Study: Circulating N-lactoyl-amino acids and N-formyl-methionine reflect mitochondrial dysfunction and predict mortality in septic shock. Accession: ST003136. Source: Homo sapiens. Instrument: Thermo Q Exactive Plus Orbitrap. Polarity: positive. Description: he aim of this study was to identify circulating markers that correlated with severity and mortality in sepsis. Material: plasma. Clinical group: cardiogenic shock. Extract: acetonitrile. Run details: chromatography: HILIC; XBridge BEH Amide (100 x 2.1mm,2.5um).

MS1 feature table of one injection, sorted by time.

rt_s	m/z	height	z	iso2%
333	687.888	4.0e5	-	-
333	494.944	3.9e5	-	-
333	698.796	3.5e5	-	-
333	692.896	2.8e5	-	-
333	306.889	2.7e5	-	-
333	401.855	2.7e5	-	-
333	300.988	2.7e5	-	-
333	491.934	2.6e5	-	-
333	589.910	2.6e5	-	-
333	398.965	2.4e5	-	-
333	854.814	2.1e5	-	-
333	504.840	1.6e5	-	-
333	564.881	1.4e5	-	-
333	420.896	1.4e5	-	-
333	464.887	1.2e5	-	-
333	697.783	1.2e5	-	-
333	169.961	1.1e5	-	-
333	234.936	1.1e5	-	-
333	121.916	8.8e4	-	-
333	96.934	6.9e4	-	-
333	559.853	6.5e4	-	-
334	136.947	6.8e5	-	-
334	77.927	4.5e5	-	-
334	324.918	3.8e5	-	-
334	338.001	3.5e5	-	-
334	136.958	3.1e5	-	-
334	138.933	2.4e5	-	-
334	234.933	2.3e5	-	-
334	706.693	2.0e5	-	-
334	332.921	1.8e5	-	-
334	79.990	1.4e5	-	-
334	896.741	1.3e5	-	-
334	362.855	1.1e5	-	-
334	234.958	1.1e5	-	-
334	94.934	1.1e5	-	-
334	234.874	7.2e4	-	-
334	278.848	6.9e4	-	-
335	308.984	7.1e5	-	-
335	194.905	7.0e5	-	-
335	138.919	6.4e5	-	-
